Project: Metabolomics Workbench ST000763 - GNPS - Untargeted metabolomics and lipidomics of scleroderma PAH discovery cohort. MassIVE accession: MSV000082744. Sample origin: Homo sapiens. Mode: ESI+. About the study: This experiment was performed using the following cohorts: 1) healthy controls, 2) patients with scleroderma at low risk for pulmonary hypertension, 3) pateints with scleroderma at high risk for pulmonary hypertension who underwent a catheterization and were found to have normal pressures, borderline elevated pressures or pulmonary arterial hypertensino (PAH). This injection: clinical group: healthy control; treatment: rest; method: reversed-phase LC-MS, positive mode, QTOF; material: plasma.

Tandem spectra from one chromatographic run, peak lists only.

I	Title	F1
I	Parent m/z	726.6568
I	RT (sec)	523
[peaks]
726.6537:1.000
88.1127:0.249
523.4681:0.159
495.4459:0.084
639.6408:0.033
310.3172:0.023
358.2065:0.022
357.2030:0.022
685.4341:0.021
413.2657:0.017
END

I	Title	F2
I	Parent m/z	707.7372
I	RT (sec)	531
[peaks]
707.7354:1.000
524.4761:0.938
608.6345:0.586
690.7039:0.353
523.4654:0.257
632.6329:0.194
88.1137:0.192
690.5986:0.185
690.7359:0.176
433.3324:0.122
END

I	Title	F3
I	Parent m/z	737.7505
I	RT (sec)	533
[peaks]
737.7454:1.000
88.1133:0.650
632.6323:0.493
650.6428:0.203
264.2682:0.085
614.6221:0.037
END

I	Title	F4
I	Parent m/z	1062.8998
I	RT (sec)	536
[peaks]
672.6272:1.000
1062.8854:0.719
413.2637:0.101
1045.8342:0.070
END

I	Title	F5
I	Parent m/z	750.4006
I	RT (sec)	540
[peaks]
709.3793:1.000
750.4108:0.165
88.1129:0.083
310.3096:0.043
END

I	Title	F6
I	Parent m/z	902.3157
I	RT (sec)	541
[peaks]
902.3110:1.000
605.4763:0.286
88.1127:0.266
867.7126:0.161
629.4706:0.153
575.5193:0.145
184.0743:0.136
599.5011:0.119
885.6540:0.112
674.6446:0.080
END

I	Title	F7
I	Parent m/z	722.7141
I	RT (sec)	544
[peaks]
722.7110:1.000
59.0630:0.081
425.3625:0.052
607.5686:0.042
521.4562:0.041
423.3478:0.039
449.3636:0.036
575.5011:0.035
704.6910:0.034
451.3798:0.028
END

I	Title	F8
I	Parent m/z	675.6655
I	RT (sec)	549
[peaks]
640.6261:1.000
360.3517:0.476
675.6635:0.173
658.6374:0.041
END

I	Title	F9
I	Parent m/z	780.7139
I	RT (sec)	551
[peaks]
577.5151:1.000
88.1129:0.470
549.4865:0.419
745.6212:0.392
495.4393:0.139
763.6377:0.113
523.4705:0.111
679.6177:0.074
475.3288:0.073
521.4569:0.071
END

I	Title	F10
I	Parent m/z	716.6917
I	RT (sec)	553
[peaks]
716.6924:1.000
59.0631:0.271
639.6182:0.011
END

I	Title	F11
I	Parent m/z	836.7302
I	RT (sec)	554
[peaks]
836.7269:1.000
563.4661:0.299
549.4837:0.201
537.4500:0.163
591.4963:0.117
819.6982:0.102
565.4825:0.087
551.5052:0.061
523.4705:0.043
577.5166:0.037
END

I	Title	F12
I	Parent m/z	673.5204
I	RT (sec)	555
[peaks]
638.6142:1.000
358.3428:0.125
END

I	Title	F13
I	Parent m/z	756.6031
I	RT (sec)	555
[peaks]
756.6053:1.000
696.5828:0.330
337.2415:0.144
397.2873:0.016
416.3049:0.011
END

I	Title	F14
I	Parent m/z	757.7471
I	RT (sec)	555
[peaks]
757.7419:1.000
697.5883:0.202
100.1126:0.187
337.2377:0.051
338.2450:0.044
696.5941:0.019
184.0705:0.014
397.2957:0.012
83.0871:0.011
503.1195:0.010
END

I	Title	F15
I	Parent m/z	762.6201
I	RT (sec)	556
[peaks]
465.3947:1.000
680.6208:0.671
545.4561:0.615
491.4099:0.554
519.4414:0.437
573.4888:0.375
463.3776:0.342
547.4731:0.308
601.5178:0.276
517.4255:0.211
END

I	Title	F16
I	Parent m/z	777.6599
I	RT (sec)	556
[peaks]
777.6656:1.000
660.6671:0.128
59.0645:0.080
678.6696:0.048
660.6459:0.040
759.6005:0.034
709.3780:0.028
616.1430:0.026
717.4642:0.024
88.1142:0.021
END

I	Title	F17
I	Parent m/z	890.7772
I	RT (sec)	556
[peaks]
890.7723:1.000
855.7408:0.573
577.5145:0.212
599.5036:0.125
573.4882:0.124
873.7462:0.096
617.5060:0.094
576.5087:0.082
616.5046:0.070
593.5031:0.066
END

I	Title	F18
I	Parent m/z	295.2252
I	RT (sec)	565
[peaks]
277.2157:1.000
295.2242:0.768
179.1431:0.427
166.0975:0.128
151.1121:0.112
253.1622:0.105
135.1175:0.104
131.0848:0.075
121.1004:0.071
236.1413:0.067
END

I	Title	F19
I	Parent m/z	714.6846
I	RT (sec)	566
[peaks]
497.4457:1.000
440.3812:0.859
441.3844:0.804
496.4442:0.777
469.4168:0.506
468.4130:0.464
525.4774:0.437
439.3789:0.372
553.5092:0.277
524.4727:0.267
END

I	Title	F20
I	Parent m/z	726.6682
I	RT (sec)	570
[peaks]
726.6636:1.000
509.4548:0.229
481.4249:0.202
467.4108:0.143
453.3932:0.135
523.4783:0.088
88.1139:0.073
495.4439:0.066
537.4803:0.058
441.4019:0.013
END

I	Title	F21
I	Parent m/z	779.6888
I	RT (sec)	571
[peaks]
744.6241:1.000
474.3338:0.245
762.6306:0.148
726.6085:0.132
221.0481:0.123
473.3314:0.109
59.0634:0.092
222.0487:0.087
761.6540:0.060
714.5822:0.053
END

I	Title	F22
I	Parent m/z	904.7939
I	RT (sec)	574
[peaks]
904.7878:1.000
819.6421:0.133
88.1126:0.054
846.6641:0.041
605.5075:0.033
631.5256:0.028
603.5287:0.020
617.5066:0.015
887.7719:0.013
631.4966:0.012
END

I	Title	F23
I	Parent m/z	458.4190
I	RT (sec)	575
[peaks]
88.1136:1.000
458.4228:0.839
398.3003:0.081
268.2614:0.072
315.1788:0.059
346.9486:0.055
174.0462:0.039
END

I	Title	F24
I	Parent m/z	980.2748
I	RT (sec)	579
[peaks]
980.2712:1.000
963.7247:0.586
429.0873:0.095
503.1051:0.069
281.0521:0.054
355.0681:0.047
655.4973:0.043
898.6887:0.038
291.2316:0.036
922.7048:0.036
END

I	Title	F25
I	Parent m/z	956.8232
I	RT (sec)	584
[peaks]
956.8199:1.000
871.6766:0.174
88.1125:0.090
898.6963:0.037
874.6994:0.034
874.6586:0.008
873.6658:0.007
END

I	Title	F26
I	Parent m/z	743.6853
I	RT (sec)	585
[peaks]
743.6865:1.000
469.4145:0.206
470.4150:0.157
498.4474:0.122
525.4756:0.122
497.4474:0.119
526.4827:0.119
468.4113:0.119
554.5113:0.064
553.5068:0.059
END

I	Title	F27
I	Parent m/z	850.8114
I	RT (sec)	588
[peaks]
102.1282:1.000
815.6630:0.621
799.6265:0.459
547.3436:0.166
833.6683:0.163
577.5160:0.106
785.6213:0.100
295.0652:0.084
549.4937:0.067
833.7936:0.061
END

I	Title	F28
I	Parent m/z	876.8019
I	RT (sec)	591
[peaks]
876.7941:1.000
102.1283:0.367
858.7802:0.026
577.5153:0.017
603.5148:0.012
859.7208:0.012
873.9990:0.012
END

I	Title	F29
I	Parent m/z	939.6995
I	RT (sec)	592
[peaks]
88.1127:1.000
626.5181:0.188
604.5330:0.184
628.5370:0.164
922.7498:0.158
550.4921:0.135
603.5333:0.119
625.5207:0.097
89.1151:0.088
549.4843:0.087
END

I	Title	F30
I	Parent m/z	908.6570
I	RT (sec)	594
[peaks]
823.6771:1.000
908.6577:0.757
850.6991:0.240
563.4943:0.085
562.4910:0.083
891.7342:0.068
587.4946:0.051
826.6810:0.044
561.4832:0.042
899.7196:0.038
END

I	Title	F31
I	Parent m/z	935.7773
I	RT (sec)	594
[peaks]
935.7781:1.000
850.6971:0.391
59.0619:0.062
END

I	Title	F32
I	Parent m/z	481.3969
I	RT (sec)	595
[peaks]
481.4026:1.000
88.1138:0.828
89.1150:0.414
90.1201:0.121
197.0795:0.072
413.2612:0.045
102.1268:0.037
394.2392:0.029
END

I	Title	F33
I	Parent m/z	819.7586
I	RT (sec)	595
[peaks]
546.4603:1.000
524.4761:0.913
574.4921:0.779
523.4727:0.533
545.4578:0.517
522.4603:0.513
802.6996:0.417
576.5076:0.386
548.4756:0.305
521.4567:0.292
END

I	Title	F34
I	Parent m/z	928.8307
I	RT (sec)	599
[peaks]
928.8227:1.000
102.1284:0.283
893.6351:0.016
911.7299:0.015
831.5293:0.011
88.1130:0.011
817.5080:0.011
100.1125:0.009
910.8386:0.009
847.5648:0.009
END

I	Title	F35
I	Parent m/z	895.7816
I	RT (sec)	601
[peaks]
550.4903:1.000
549.4871:0.712
878.7310:0.326
622.4896:0.303
624.5058:0.222
621.4858:0.128
650.5192:0.100
311.2392:0.094
623.5033:0.092
576.5063:0.087
END

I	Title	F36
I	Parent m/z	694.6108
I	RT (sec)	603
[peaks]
579.5338:1.000
694.6115:0.536
677.5853:0.113
457.3672:0.054
END

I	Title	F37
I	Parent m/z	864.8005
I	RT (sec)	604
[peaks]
864.7939:1.000
88.1134:0.437
577.5174:0.123
551.5008:0.041
549.4903:0.016
605.5494:0.015
862.0398:0.013
END

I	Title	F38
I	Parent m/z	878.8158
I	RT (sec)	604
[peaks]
878.8123:1.000
102.1288:0.441
END

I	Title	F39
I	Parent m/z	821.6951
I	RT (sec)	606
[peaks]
548.4741:1.000
576.5053:0.870
524.4737:0.818
547.4709:0.711
522.4592:0.686
550.4902:0.659
523.4710:0.633
575.5024:0.551
521.4563:0.518
549.4865:0.410
END

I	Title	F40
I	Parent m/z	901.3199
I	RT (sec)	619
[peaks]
579.5234:1.000
578.5209:0.739
580.5283:0.401
627.5212:0.309
884.7637:0.303
601.5088:0.230
577.5179:0.201
628.5284:0.166
626.5205:0.164
883.7641:0.157
END

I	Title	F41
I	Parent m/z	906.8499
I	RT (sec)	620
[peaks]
906.8411:1.000
102.1282:0.388
74.0988:0.015
END

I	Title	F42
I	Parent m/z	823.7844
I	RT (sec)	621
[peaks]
550.4900:1.000
524.4744:0.504
549.4866:0.476
578.5202:0.427
552.5055:0.412
523.4703:0.309
551.5016:0.197
577.5176:0.174
522.4583:0.052
580.5360:0.034
END

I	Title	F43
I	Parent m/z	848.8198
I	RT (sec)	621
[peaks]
575.5001:1.000
551.5003:0.678
549.4849:0.558
577.5150:0.481
603.5329:0.208
831.7402:0.082
547.4709:0.075
263.2376:0.058
313.2746:0.054
239.2374:0.040
END

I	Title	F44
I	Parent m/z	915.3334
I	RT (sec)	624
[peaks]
915.3268:1.000
611.8757:0.695
610.8693:0.667
612.8820:0.528
613.8888:0.245
609.8644:0.106
614.8923:0.037
END

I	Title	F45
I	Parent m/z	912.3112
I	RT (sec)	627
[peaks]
912.3105:1.000
591.5312:0.338
894.8574:0.287
608.8572:0.199
609.8632:0.182
607.8524:0.148
610.8663:0.139
611.8784:0.084
625.5179:0.083
895.7688:0.076
END

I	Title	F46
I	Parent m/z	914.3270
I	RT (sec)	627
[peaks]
914.3230:1.000
610.8701:0.302
609.8664:0.241
611.8776:0.216
612.8813:0.123
613.8900:0.044
895.8647:0.040
592.5358:0.026
608.8624:0.024
593.5403:0.013
END

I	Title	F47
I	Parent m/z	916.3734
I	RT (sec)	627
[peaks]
611.8778:1.000
612.8849:0.869
613.8900:0.375
610.8683:0.103
614.8939:0.034
END

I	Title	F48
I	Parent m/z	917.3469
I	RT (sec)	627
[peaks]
917.3414:1.000
612.8837:0.576
613.8901:0.338
611.8761:0.062
614.8934:0.033
END

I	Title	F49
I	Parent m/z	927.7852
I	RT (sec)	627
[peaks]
628.5372:1.000
910.7903:0.730
604.5373:0.555
627.5325:0.506
630.5526:0.369
603.5336:0.313
602.5208:0.217
629.5492:0.153
654.5522:0.152
601.5151:0.120
END

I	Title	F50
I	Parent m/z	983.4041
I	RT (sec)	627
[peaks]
983.3918:1.000
88.1135:0.202
100.1138:0.116
966.7104:0.048
89.1162:0.029
102.1292:0.027
101.1099:0.020
431.0931:0.016
55.0564:0.013
END

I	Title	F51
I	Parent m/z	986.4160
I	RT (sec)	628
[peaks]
986.4200:1.000
88.1143:0.090
102.1301:0.088
103.1334:0.036
928.7369:0.016
116.1435:0.011
END

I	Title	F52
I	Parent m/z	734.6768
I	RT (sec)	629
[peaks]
734.6818:1.000
88.1137:0.546
717.7415:0.058
609.2584:0.054
184.0713:0.048
88.0763:0.042
369.3405:0.024
717.7811:0.019
END

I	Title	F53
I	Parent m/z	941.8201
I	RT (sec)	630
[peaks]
941.8248:1.000
856.7360:0.522
924.7947:0.031
59.0634:0.023
620.5690:0.020
619.5504:0.016
END

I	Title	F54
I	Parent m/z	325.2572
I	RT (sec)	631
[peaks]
88.1126:1.000
223.1062:0.190
264.9770:0.187
264.9911:0.148
308.1601:0.128
210.1570:0.123
208.1651:0.079
238.1615:0.075
225.1216:0.073
198.1572:0.068
END

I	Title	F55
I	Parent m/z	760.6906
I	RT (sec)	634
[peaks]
760.6890:1.000
88.1136:0.669
184.0740:0.520
185.0712:0.050
116.1444:0.026
88.0793:0.021
END

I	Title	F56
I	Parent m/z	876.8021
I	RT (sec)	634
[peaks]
577.5141:1.000
603.5296:0.913
876.7952:0.573
575.4996:0.284
859.7702:0.217
579.5238:0.179
605.5378:0.150
265.2518:0.083
873.9985:0.062
579.0894:0.062
END

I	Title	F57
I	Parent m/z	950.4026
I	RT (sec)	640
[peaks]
950.4048:1.000
645.9468:0.386
613.8906:0.197
646.9476:0.036
644.9432:0.036
651.5494:0.034
677.5649:0.025
614.8948:0.024
612.8867:0.023
577.5127:0.022
END

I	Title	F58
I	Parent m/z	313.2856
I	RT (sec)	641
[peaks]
313.2891:1.000
149.0233:0.716
91.0558:0.543
205.0884:0.188
269.0366:0.132
102.1302:0.097
145.1057:0.077
116.1456:0.076
105.0756:0.065
243.2143:0.063
END

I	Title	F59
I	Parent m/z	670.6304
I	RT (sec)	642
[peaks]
371.3584:1.000
372.3619:0.838
670.6316:0.761
370.3558:0.560
373.3683:0.252
369.3512:0.136
162.1352:0.046
260.2442:0.032
END

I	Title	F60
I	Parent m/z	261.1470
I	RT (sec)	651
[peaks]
98.9771:1.000
160.0048:0.745
124.0203:0.540
140.0011:0.459
158.9968:0.428
201.0604:0.413
98.9870:0.290
141.0397:0.288
88.1161:0.273
142.0421:0.231
END
